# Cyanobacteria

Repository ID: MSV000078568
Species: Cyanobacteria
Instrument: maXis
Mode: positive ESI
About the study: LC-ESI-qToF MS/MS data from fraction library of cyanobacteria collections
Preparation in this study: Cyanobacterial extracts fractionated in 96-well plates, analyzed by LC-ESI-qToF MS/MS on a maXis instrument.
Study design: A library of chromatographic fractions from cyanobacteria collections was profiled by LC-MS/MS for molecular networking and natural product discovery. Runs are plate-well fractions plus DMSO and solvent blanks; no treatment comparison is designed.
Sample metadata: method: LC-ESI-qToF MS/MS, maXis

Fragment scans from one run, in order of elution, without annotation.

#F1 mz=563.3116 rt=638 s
561.4047;0.35
536.3049;0.54
536.2680;0.40
535.2999;0.35
535.2491;0.47
507.2655;0.72
447.2123;0.37
435.2495;0.41
434.2513;0.28
430.9140;0.51
425.3574;0.24
386.7498;0.24
362.9208;0.29
226.9494;1.00

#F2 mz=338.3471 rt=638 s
336.3485;0.27
321.3141;1.00
320.3333;0.27
304.3127;0.30
251.2339;0.29
251.0716;0.28
206.1971;0.31
193.1907;0.27
156.1383;0.34
139.1122;0.25
128.1052;0.26
125.0976;0.32
107.0888;0.27
100.0809;0.25

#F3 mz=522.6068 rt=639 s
520.8287;0.40
520.5782;0.93
517.6189;0.30
456.8413;0.51
388.8645;0.30
321.8781;0.35
320.9007;0.35
320.8654;0.34
272.1465;0.31
271.2214;0.31
270.3127;1.00
268.2971;0.34
235.1322;0.33
226.9499;0.42

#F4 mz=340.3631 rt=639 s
338.3417;1.00
303.3040;0.19
282.2853;0.18
267.2730;0.25
265.2562;0.20
254.2541;0.18
228.0178;0.19
205.2435;0.17
192.1821;0.20
185.1835;0.28
184.8911;0.28
156.1396;0.18
128.1051;0.44
114.0891;0.17

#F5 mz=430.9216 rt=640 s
412.9861;0.11
388.8472;0.06
362.9194;0.08
314.8460;0.09
311.2927;0.08
291.1837;0.08
252.8726;0.07
228.9517;0.10
226.9503;1.00
159.9615;0.08
158.9628;0.21

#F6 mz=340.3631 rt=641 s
338.3411;1.00
324.2922;0.21
322.3123;0.18
321.3142;0.35
306.2774;0.19
299.0545;0.21
254.2446;0.20
230.8910;0.23
212.2048;0.25
209.2233;0.21
184.8852;0.17
177.1605;0.20
170.1553;0.21
156.1333;0.20

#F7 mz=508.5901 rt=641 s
506.5580;1.00
494.4551;0.65
472.2538;0.66
469.3173;0.60
459.4910;0.86
441.3401;0.61
441.2659;0.63
440.1461;0.61
371.1578;0.71
286.7549;0.58
285.2975;0.76
226.9517;0.82
184.8844;0.71
181.0333;0.82

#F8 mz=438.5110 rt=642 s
434.8055;0.55
371.1675;0.62
361.3298;0.59
352.7770;0.65
326.8675;0.76
302.1813;0.55
301.1741;0.56
282.3169;0.85
247.2734;0.83
242.2803;1.00
226.9524;0.53
220.9360;0.98
181.9613;0.56
97.9914;0.77

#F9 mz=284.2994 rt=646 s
268.3066;0.79
268.2205;0.79
264.1323;0.75
262.8990;0.67
261.8890;0.91
243.1340;0.70
220.1789;1.00
218.9373;0.95
216.1573;0.84
207.8492;0.68
189.1561;0.67
172.1654;0.67
150.0117;0.86
98.0917;0.65

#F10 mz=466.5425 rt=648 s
464.5167;0.50
464.3672;0.65
463.4242;0.61
400.8012;0.74
399.0294;0.70
366.3397;0.74
362.9280;0.85
353.7999;0.65
353.2625;0.80
350.8016;0.65
283.0526;0.87
242.2783;0.69
165.1251;0.82
158.9641;1.00

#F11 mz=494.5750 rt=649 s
492.5432;0.47
492.4189;0.21
427.3619;0.20
381.3005;0.32
312.3289;0.23
270.3129;0.45
270.2418;0.23
257.2903;0.23
243.2797;0.28
226.9487;1.00
216.8277;0.21
198.2523;0.20
190.9037;0.21
158.9614;0.38

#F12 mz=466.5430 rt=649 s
464.5082;0.67
463.4439;0.63
402.4960;0.65
381.2690;0.75
362.9225;0.72
353.2584;0.70
345.1319;0.84
336.2966;0.61
260.9105;1.00
242.2876;0.63
239.1623;1.00
215.2188;0.72
158.9657;0.79
145.1302;0.68

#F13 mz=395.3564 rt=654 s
393.3690;0.30
393.2707;0.36
393.2044;0.65
353.1654;0.36
352.8139;0.36
333.1982;0.31
330.2438;0.31
305.3132;0.30
259.1586;0.50
226.9528;1.00
184.8965;0.28
180.9798;0.39
158.9656;0.88

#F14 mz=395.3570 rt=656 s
393.2921;0.34
393.2189;0.66
372.2029;0.37
370.8333;0.49
280.2402;0.59
261.0652;0.48
256.9619;0.37
234.2935;0.44
228.8901;0.37
226.9541;0.75
178.9824;0.38
158.9610;1.00
157.9839;0.48
141.0686;0.41

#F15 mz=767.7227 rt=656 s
765.4801;0.15
634.8699;0.09
566.8942;0.11
499.9138;0.11
498.9031;0.18
432.9219;0.09
430.9125;0.25
396.3509;0.12
395.3475;1.00
362.9286;0.13
277.1832;0.09
261.0620;0.14
226.9507;0.52
159.9664;0.14

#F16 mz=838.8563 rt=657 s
838.8487;0.12
770.8543;0.12
702.8563;0.46
634.8790;0.22
566.8899;0.36
498.8987;0.12
441.2912;0.31
430.9149;0.31
421.3689;0.13
362.9250;0.30
294.9380;0.10
226.9510;1.00
158.9788;0.12
158.9617;0.13

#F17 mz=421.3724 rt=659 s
419.4057;0.73
419.2671;0.66
418.4077;0.80
417.0693;0.71
392.3554;0.68
380.1786;1.00
353.2567;0.73
321.2315;0.61
226.9566;0.61
216.9211;0.80
199.9828;0.70
179.8864;0.76
147.9422;0.83
146.9778;0.66

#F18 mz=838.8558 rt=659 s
702.8654;0.30
651.4420;0.10
634.8741;0.22
566.8861;0.55
442.2968;0.12
441.2964;0.24
430.9199;0.15
421.3709;0.10
362.9258;0.18
294.9370;0.15
227.9524;0.23
226.9502;1.00
158.9621;0.20
107.0558;0.11

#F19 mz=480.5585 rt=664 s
442.3000;0.41
441.2965;0.91
439.1273;0.47
418.9242;0.65
414.3416;0.53
368.8351;0.61
347.1911;0.45
345.1728;0.75
270.3139;0.57
268.2939;0.56
257.3033;1.00
256.2968;0.57
242.2844;0.55
211.2257;0.49

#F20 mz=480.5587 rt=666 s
478.5068;0.74
477.3908;0.64
464.5191;0.46
442.2925;0.49
441.2984;1.00
440.5134;0.83
381.2889;0.55
339.1903;0.64
270.9100;0.57
256.2534;0.52
255.2769;0.70
243.9417;0.70
242.2870;0.55
141.9565;0.55

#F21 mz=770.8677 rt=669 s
768.4724;0.12
695.7267;0.10
636.8795;0.10
635.8752;0.13
634.8747;0.43
566.8907;0.30
498.9008;0.28
430.9087;0.21
362.9267;0.30
316.3033;0.13
294.9395;0.10
226.9506;1.00
158.9816;0.10
158.9630;0.29

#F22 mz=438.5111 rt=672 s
371.1604;0.34
344.7776;0.38
331.3370;0.36
301.1810;0.68
279.2682;0.38
214.2544;1.00

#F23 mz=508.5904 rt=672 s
506.5459;0.77
500.8218;0.51
488.5086;0.53
465.1355;0.58
450.3174;0.57
443.3185;0.52
441.2850;0.79
381.2930;0.57
284.2897;0.59
268.9579;0.58
256.3041;0.58
226.9511;1.00
226.2570;0.46
184.8857;0.49

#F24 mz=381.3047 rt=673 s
344.2160;0.06
343.2231;0.13
342.2203;1.00
316.8369;0.04
316.2176;0.06
315.2091;0.09
259.1510;0.08
242.1015;0.05
219.0962;0.04
217.1015;0.08
216.9128;0.04
193.0658;0.04
170.0019;0.04
163.0674;0.04

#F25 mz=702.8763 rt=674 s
566.8925;0.17
498.8974;0.24
494.5657;0.12
432.9110;0.14
431.9232;0.16
430.9095;0.67
362.9227;0.25
297.1802;0.09
295.8779;0.10
227.9484;0.15
227.0021;0.09
226.9483;1.00
182.9684;0.09
158.9626;0.37

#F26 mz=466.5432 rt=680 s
464.5164;1.00
464.3760;0.38
430.9063;0.32
362.9270;0.33
353.7978;0.37
294.9453;0.40
255.1244;0.51
226.9500;0.66
168.0330;0.36

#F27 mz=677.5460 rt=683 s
675.4957;1.00
675.4191;0.88
608.8805;0.66
607.4599;0.77
566.9120;0.62
535.7485;0.63
494.5799;0.56
466.5283;0.67
443.8962;0.75
373.0490;0.58
311.2862;0.56
267.1890;0.55
252.8696;0.56
135.0544;0.78

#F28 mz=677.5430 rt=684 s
675.4937;0.56
674.3570;0.37
495.2960;0.31
456.8301;0.35
363.2453;0.30
336.9214;0.47
263.1198;0.29
240.1485;0.31
227.9542;0.36
226.9491;1.00
226.2509;0.29
135.0032;0.29
122.0993;0.29
111.0441;0.34

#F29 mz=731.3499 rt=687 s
566.8900;0.07
535.2785;0.07
534.2562;0.22
533.2535;0.18
517.2531;0.07
516.2509;0.43
515.2450;1.00
488.2142;0.14
487.2567;0.14
430.9140;0.13
362.9269;0.14
320.8667;0.09
226.9513;0.43
158.9635;0.09

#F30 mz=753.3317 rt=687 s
749.5085;0.08
711.3827;0.21
709.3845;0.14
539.2274;0.13
538.2347;0.24
537.2251;0.78
517.2552;0.12
516.2537;0.36
515.2448;1.00
488.2631;0.11
487.2480;0.25
362.9285;0.07
226.9523;0.13
158.9620;0.09

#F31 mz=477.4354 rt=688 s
475.8098;0.65
475.3242;1.00
463.4997;0.41
409.3680;0.48
407.1361;0.40
379.3194;0.43
355.2050;0.49
342.8899;0.52
269.2597;0.40
256.3069;0.41
242.2891;0.52
226.9513;0.81
174.9432;0.52
173.1210;0.54

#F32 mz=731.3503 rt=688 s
687.4332;0.15
686.4364;0.24
534.2600;0.20
533.2595;0.28
517.2552;0.22
516.2476;0.58
515.2452;1.00
498.9060;0.17
494.5618;0.21
487.2498;0.48
473.1942;0.13
430.9163;0.45
362.9293;0.21
226.9521;0.54

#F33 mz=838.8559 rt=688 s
704.8517;0.13
702.8661;0.29
634.8826;0.22
566.8830;0.20
430.9133;0.42
362.9239;0.15
341.1894;0.09
301.1807;0.08
294.9360;0.09
265.1378;0.08
242.9247;0.08
227.9530;0.08
226.9528;1.00
158.9648;0.25

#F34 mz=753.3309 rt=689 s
751.5145;0.10
712.3915;0.08
711.3855;0.27
710.3916;0.14
709.3818;0.28
539.2304;0.09
538.2303;0.16
537.2291;0.74
516.2455;0.43
515.2468;1.00
487.2456;0.23
362.9243;0.17
226.9554;0.09
158.9606;0.10

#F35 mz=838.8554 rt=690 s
770.8486;0.10
767.5151;0.11
704.8695;0.10
702.8694;0.11
634.8953;0.10
630.7859;0.07
566.8867;0.20
498.9061;0.10
479.8756;0.09
430.9131;0.39
362.9241;0.12
294.9317;0.07
226.9501;1.00
158.9643;0.24

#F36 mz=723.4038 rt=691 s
721.5614;0.23
721.4808;0.40
686.4349;0.23
685.4334;0.83
592.8281;0.20
537.2847;0.17
536.2678;0.92
535.2712;1.00
524.8170;0.17
507.2614;0.19
464.2821;0.17
447.2126;0.21
226.9532;0.52
158.9617;0.17

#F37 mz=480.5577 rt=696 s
478.5258;0.48
478.3330;0.74
447.0649;0.76
441.2917;1.00
421.2143;0.80
407.1873;0.69
381.2935;0.52
352.8897;0.83
256.2934;0.54
214.2485;0.67
190.9018;0.81

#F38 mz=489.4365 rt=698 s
487.4020;0.41
486.2482;0.32
446.3557;0.34
421.2291;0.34
404.4914;0.34
400.4904;0.32
381.2733;0.35
352.8837;0.31
311.9388;0.33
308.9021;0.35
226.9472;1.00
216.9246;0.65
200.0303;0.40
158.9636;0.37

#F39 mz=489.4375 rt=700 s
487.5155;0.39
487.4539;0.41
487.4101;0.36
487.3573;0.63
486.3814;0.41
486.3428;1.00
443.2812;0.38
429.3254;0.53
367.9169;0.49
352.8967;0.34
305.9485;0.45
284.8121;0.49
240.2770;0.49
226.9543;0.66

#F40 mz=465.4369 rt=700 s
463.4094;1.00
463.3707;0.63
462.3901;0.40
368.2453;0.39
362.9100;0.54
273.0325;0.41
263.0455;0.46
227.9536;0.47
226.9497;0.91
158.9651;1.00

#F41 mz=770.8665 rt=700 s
702.8578;0.15
634.8672;0.30
566.8837;0.28
517.2904;0.11
498.9009;0.41
430.9078;0.42
362.9246;0.24
301.1735;0.08
295.1797;0.09
268.9664;0.09
243.9375;0.08
227.9569;0.10
226.9499;1.00
158.9609;0.11

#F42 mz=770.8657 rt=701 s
702.8606;0.12
686.4406;0.09
635.8831;0.10
634.8793;0.31
566.8888;0.30
504.8589;0.10
499.9116;0.15
498.8967;0.57
432.9149;0.09
430.9114;0.33
362.9207;0.27
360.9905;0.10
226.9495;1.00
158.9626;0.29

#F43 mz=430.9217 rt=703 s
429.3704;0.10
429.3105;0.05
429.2420;0.05
428.7233;0.07
428.3058;0.12
362.9199;0.05
268.1102;0.06
248.9035;0.06
226.9514;1.00
184.8929;0.07
159.9717;0.07
158.9612;0.18
137.1230;0.05

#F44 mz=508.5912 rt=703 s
506.5791;1.00
506.4548;0.73
503.1010;0.61
493.4425;0.59
492.5057;0.51
474.3153;0.57
464.5130;0.53
445.0119;0.53
442.8606;0.66
371.1602;0.69
363.7885;0.49
306.9049;0.59
301.1649;0.49
256.2997;0.61

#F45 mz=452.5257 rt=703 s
419.3977;0.59
387.0827;0.64
385.1780;0.63
370.8262;0.61
320.8719;0.88
315.1500;0.69
296.3315;0.69
282.3120;0.69
259.0307;0.68
256.2973;0.83
228.2675;0.78
226.9494;1.00
204.0394;0.63
187.0419;0.90

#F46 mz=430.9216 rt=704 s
429.3100;0.12
429.2324;0.07
363.9171;0.06
362.9268;0.05
277.1733;0.07
230.7850;0.06
228.9526;0.07
227.9490;0.08
226.9495;1.00
158.9606;0.21
147.1201;0.07
131.0685;0.08
130.8430;0.08

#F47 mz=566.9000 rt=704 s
564.5894;0.10
431.9159;0.12
430.9106;1.00
429.0428;0.13
362.9252;0.63
351.2868;0.38
241.0794;0.15
240.0930;0.12
239.0765;0.17
226.9493;1.00
223.1273;0.10
158.9613;0.31
118.9876;0.10
90.9761;0.17

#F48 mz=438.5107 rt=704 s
436.3875;0.75
384.4434;0.75
371.1581;1.00
340.3532;0.63
322.8578;0.72
303.8264;0.70
301.1709;0.51
214.2485;0.70
214.1109;0.65

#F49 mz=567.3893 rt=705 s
564.5853;0.08
520.5782;0.06
503.2060;0.06
431.9153;0.08
430.9090;0.25
362.9247;0.61
352.2902;0.16
351.2843;1.00
294.9412;0.30
241.2285;0.06
241.0763;0.06
239.0803;0.20
226.9489;0.92
158.9623;0.23

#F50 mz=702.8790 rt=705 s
699.5401;0.10
634.8868;0.22
567.3683;0.11
498.8993;0.21
494.5628;0.11
432.9199;0.09
430.9115;1.00
401.2345;0.10
363.9312;0.10
362.9196;0.48
294.9329;0.10
227.9605;0.11
226.9491;0.67
158.9604;0.48

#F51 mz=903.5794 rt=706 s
901.5530;0.12
770.8461;0.29
702.8518;0.16
634.8693;0.38
593.2751;0.13
566.8847;0.31
565.2433;0.18
539.2513;0.14
498.9008;0.13
430.9122;0.20
362.9225;0.29
294.9388;0.20
226.9502;1.00
158.9630;0.18

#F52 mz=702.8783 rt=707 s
568.3942;0.11
567.8872;0.20
567.3650;0.12
566.8836;0.21
524.7791;0.09
498.9005;0.11
494.5659;0.14
430.9126;1.00
362.9224;0.35
295.9438;0.09
294.9311;0.27
227.9528;0.10
226.9513;0.78
158.9602;0.39

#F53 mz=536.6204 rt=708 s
534.8399;0.68
534.7709;0.87
534.4487;0.78
533.3736;0.75
533.3329;1.00
464.5001;0.72
364.3120;0.67
337.8060;0.68
337.2718;0.67
284.3265;0.68
250.3087;0.65
244.2184;0.67
158.9686;0.67
122.0575;0.83

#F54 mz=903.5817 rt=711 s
770.8542;0.20
702.8635;0.23
634.8806;0.21
625.2707;0.65
566.2471;0.20
565.2469;0.53
539.2625;0.21
538.2546;0.77
537.2441;0.28
520.2313;0.19
430.9138;0.32
362.9283;0.34
226.9503;1.00
158.9630;0.20

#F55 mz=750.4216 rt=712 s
747.8522;0.05
746.8416;0.04
714.3757;0.03
713.3820;0.05
712.3810;0.25
711.3784;0.59
710.3811;0.56
710.2767;0.03
709.3785;1.00
695.3434;0.03
693.3451;0.05
653.3040;0.03
362.9273;0.05
226.9512;0.04

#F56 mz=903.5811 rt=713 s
885.5497;0.36
702.8640;0.32
634.8804;0.33
626.2679;0.44
625.2644;0.90
607.2547;0.34
565.2443;0.78
539.2557;0.31
538.2584;0.62
537.2474;0.34
521.2506;0.30
503.2429;0.29
362.9249;0.34
226.9505;1.00

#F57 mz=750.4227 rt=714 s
746.8412;0.03
713.3798;0.04
712.3796;0.19
711.3747;0.59
710.3791;0.42
709.3765;1.00
694.3477;0.03
693.3480;0.03
226.9476;0.03

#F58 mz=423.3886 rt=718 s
421.2292;1.00
420.7129;0.17
357.2112;0.14
354.8977;0.21
353.2608;0.21
352.7898;0.21
339.3758;0.20
226.9474;0.22
218.9118;0.18
216.9192;0.17

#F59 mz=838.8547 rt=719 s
770.8384;0.17
703.8579;0.12
702.8600;0.45
634.8818;0.37
566.8889;0.41
498.9003;0.12
437.1486;0.10
430.9118;0.26
362.9235;0.27
305.1670;0.09
294.9339;0.09
227.9531;0.13
226.9504;1.00
158.9646;0.12

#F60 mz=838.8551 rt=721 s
704.8887;0.12
702.8608;0.38
634.8785;0.30
566.8846;0.58
551.4932;0.11
498.8954;0.21
494.5784;0.08
430.9155;0.33
419.2512;0.09
363.9329;0.08
362.9277;0.22
294.9295;0.13
226.9508;1.00
158.9629;0.27

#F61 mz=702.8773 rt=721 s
567.8959;0.13
566.8849;0.15
498.8989;0.29
431.9166;0.15
430.9124;0.81
401.2294;0.21
362.9262;0.50
361.1430;0.17
346.1604;0.21
345.1604;0.32
226.9498;1.00
162.0173;0.11
158.9637;0.37
147.1156;0.21

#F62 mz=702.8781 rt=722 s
702.8715;0.08
634.8752;0.12
567.8950;0.07
566.8903;0.07
498.9017;0.24
430.9137;1.00
362.9246;0.57
361.1439;0.09
345.1591;0.33
294.9410;0.07
227.9540;0.09
226.9497;0.69
159.9742;0.07
158.9628;0.34

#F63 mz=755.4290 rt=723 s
752.4008;0.04
714.3871;0.04
713.3842;0.18
712.3820;0.63
711.3799;1.00
710.3839;0.43
709.3821;0.06
696.3484;0.02
695.3514;0.12
694.3536;0.06
226.9520;0.04

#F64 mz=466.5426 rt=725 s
464.5124;0.77
426.3931;0.68
400.7983;0.62
397.2321;0.62
396.9822;0.59
352.7997;0.79
307.9767;0.73
270.3181;0.86
243.2731;0.61
240.2756;0.67
226.9463;1.00
214.2513;0.61
158.9641;0.83
94.9847;0.65

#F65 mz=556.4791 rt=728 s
554.5635;1.00
554.3606;0.58
502.8945;0.60
492.5443;0.63
484.9979;0.62
437.0151;0.59
430.9285;0.59
362.9378;0.53
311.3695;0.53
271.2768;0.91
258.7611;0.64
218.9164;0.63
202.0225;0.68
158.9641;0.56

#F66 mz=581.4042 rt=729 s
579.7754;0.04
492.6569;0.04
407.4236;0.04
382.4029;0.05
367.3917;0.06
366.4461;0.04
366.3915;0.28
365.3868;1.00
262.9480;0.05
256.3216;0.04
242.9816;0.05
241.1357;0.09
239.1361;0.25
227.0033;0.12

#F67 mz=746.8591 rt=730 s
744.9899;0.02
711.5485;0.16
710.7722;0.03
710.5495;0.31
709.7786;0.03
709.5479;1.00
693.5122;0.08
653.4672;0.02
363.0070;0.02

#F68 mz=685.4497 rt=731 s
683.7634;0.58
682.7784;0.47
679.5011;0.72
502.8176;0.48
466.7580;0.57
431.1103;0.69
399.0611;0.46
363.1091;0.60
306.9774;0.46
227.0584;1.00
159.0343;0.49
158.8060;0.54

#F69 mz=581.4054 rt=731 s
579.8959;0.18
578.9240;0.17
536.8739;0.18
526.0840;0.17
515.5212;0.18
490.6616;0.17
423.0212;0.20
363.4298;0.18
363.0970;0.31
242.1947;0.17
241.1931;0.42
239.1918;1.00
192.9256;0.17
106.9976;0.16

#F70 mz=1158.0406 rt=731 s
1041.8834;0.07
721.8058;0.06
610.1227;0.06
600.6007;0.05
501.6130;0.06
499.1359;0.06
496.8087;0.09
495.8042;0.54
494.9073;0.05
494.8003;1.00
478.5562;0.06
431.1219;0.17
409.3472;0.06
227.0564;0.19

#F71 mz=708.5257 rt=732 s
665.6192;0.12
664.6080;0.31
663.6108;1.00
608.5383;0.28
607.5366;0.19
553.4746;0.10
552.4610;0.34
551.4638;0.55
497.3920;0.12
496.3891;0.27
495.3823;0.94
439.3040;0.28
431.0234;0.11
383.2326;0.11

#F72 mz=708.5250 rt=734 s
705.4210;0.06
665.4569;0.08
664.4592;0.49
663.4542;0.75
607.3968;0.18
553.3376;0.08
552.3331;0.07
551.3279;0.58
497.2740;0.09
496.2687;0.32
495.2664;1.00
440.2055;0.14
439.2057;0.21
226.9534;0.06

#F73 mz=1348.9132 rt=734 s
726.4637;0.02
703.5599;0.02
688.4431;0.03
687.4413;0.16
686.4400;0.56
685.4362;1.00
392.3321;0.02
362.9242;0.03
226.9511;0.07

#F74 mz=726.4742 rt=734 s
687.4434;0.11
686.4396;0.43
685.4365;1.00

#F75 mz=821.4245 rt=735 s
754.5466;0.06
687.4409;0.10
686.4366;0.37
685.4366;1.00
685.2820;0.07
549.4835;0.09
524.8172;0.06
498.8958;0.10
455.7831;0.06
226.9516;0.13
163.1302;0.10
161.1084;0.10
159.1020;0.06
158.9626;0.12

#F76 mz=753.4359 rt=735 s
753.4290;0.13
751.5220;0.05
713.3860;0.06
712.3851;0.32
711.3812;0.58
710.3825;0.28
709.3797;0.60
703.4429;0.05
695.3527;0.06
694.3597;0.07
687.4388;0.10
686.4426;0.50
685.4380;1.00
653.3220;0.05

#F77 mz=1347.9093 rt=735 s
907.8360;0.02
688.4508;0.03
687.4449;0.15
686.4396;0.49
685.5438;0.05
685.4373;1.00
430.9098;0.03
226.9479;0.03

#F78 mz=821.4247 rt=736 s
688.4451;0.09
687.4445;0.12
686.4392;0.64
685.4362;1.00
658.9510;0.06
572.4906;0.07
430.9116;0.09
362.9236;0.09
226.9531;0.17
165.1413;0.07
164.1299;0.14
162.1116;0.06
161.1069;0.19
156.1331;0.10

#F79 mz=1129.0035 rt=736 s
1105.7645;0.04
995.8369;0.05
488.8745;0.04
468.5385;0.10
467.5385;0.38
466.5340;1.00
465.3952;0.04
432.9083;0.05
430.9093;0.06
352.8997;0.04
278.0602;0.04
226.9496;0.10
158.9719;0.04
139.0296;0.04

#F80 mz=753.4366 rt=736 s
714.3832;0.07
713.3891;0.08
712.3842;0.20
711.3804;0.64
710.3867;0.55
709.3791;0.46
694.3519;0.06
693.3580;0.07
687.4368;0.15
686.4393;0.50
685.4364;1.00
430.9152;0.05
417.0506;0.04
226.9505;0.10

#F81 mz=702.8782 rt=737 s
686.0970;0.07
663.4506;0.10
566.8921;0.28
499.9078;0.11
498.9006;0.22
495.2632;0.14
431.9164;0.09
430.9765;0.10
430.9147;0.86
362.9263;0.21
228.9605;0.07
226.9501;1.00
160.9692;0.07
158.9630;0.47

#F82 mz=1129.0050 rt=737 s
1060.8475;0.04
1044.7415;0.04
854.8580;0.04
685.4368;0.05
468.5381;0.09
467.6521;0.04
467.5368;0.32
466.5364;1.00
466.4692;0.03
465.8676;0.04
463.3365;0.04
362.9182;0.03
226.9486;0.09
158.9631;0.05

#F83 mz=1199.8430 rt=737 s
1197.7517;0.12
974.8138;0.12
770.8531;0.12
687.4564;0.15
686.4421;0.19
685.5706;0.12
685.4378;1.00
539.3689;0.20
538.5960;0.12
537.3732;0.43
535.2639;0.15
533.2512;0.17
362.9248;0.17
226.9459;0.12

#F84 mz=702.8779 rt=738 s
700.5970;0.07
688.8862;0.07
663.4490;0.12
566.8906;0.22
551.3259;0.18
498.9010;0.30
495.2623;0.08
432.9140;0.08
431.9147;0.14
430.9129;0.77
362.9267;0.31
294.9332;0.11
226.9498;1.00
158.9617;0.30

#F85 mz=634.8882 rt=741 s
632.8535;0.17
599.6584;0.10
567.1564;0.13
499.1336;0.17
432.1174;0.11
431.1156;0.50
364.1070;0.10
363.0998;0.59
295.0755;0.14
229.0654;0.09
227.0580;1.00
226.9817;0.08
160.0398;0.09
159.0385;0.46

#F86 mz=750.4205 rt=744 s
748.0342;0.14
747.0256;0.11
713.5623;0.09
712.5468;0.19
711.6164;0.06
711.5455;0.73
710.5468;0.56
709.5447;1.00
693.5179;0.10
686.6001;0.08
685.5905;0.15
227.0028;0.20
175.9929;0.07
158.9995;0.14

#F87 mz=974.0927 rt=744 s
908.0490;0.09
771.0242;0.17
703.0309;0.20
635.0267;0.14
568.0197;0.09
567.0298;0.14
496.6884;0.13
495.6838;0.26
494.6789;1.00
431.0171;0.22
363.0110;0.33
295.0029;0.20
227.0031;0.68
158.9979;0.20

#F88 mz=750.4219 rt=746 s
748.0352;0.15
747.0295;0.07
713.5577;0.06
712.5500;0.10
711.6972;0.06
711.5480;0.49
710.5477;0.42
709.6475;0.07
709.5491;1.00
693.5131;0.07
686.5938;0.07
685.6141;0.10
227.0058;0.13
158.9993;0.09

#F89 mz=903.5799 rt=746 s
771.0330;0.27
703.0330;0.15
635.0281;0.13
626.4097;0.10
575.4027;0.10
567.0217;0.11
565.3723;0.12
499.0163;0.16
431.0176;0.21
363.0105;0.19
295.0114;0.08
236.2001;0.08
228.0040;0.11
227.0039;1.00

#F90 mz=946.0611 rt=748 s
943.6176;0.08
846.2526;0.10
714.9132;0.10
671.8639;0.08
573.1603;0.08
480.5050;0.11
468.5348;0.11
467.5384;0.28
466.5317;1.00
437.3408;0.08
430.9138;0.11
411.4508;0.08
226.9499;0.32
200.9579;0.13

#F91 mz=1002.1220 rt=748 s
634.8878;0.12
612.4063;0.11
524.6001;0.17
523.6006;0.20
522.5910;0.73
496.5598;0.21
495.5715;0.53
494.5640;1.00
494.3936;0.11
467.5294;0.26
466.5302;0.55
430.9106;0.12
362.9225;0.13
226.9514;0.36
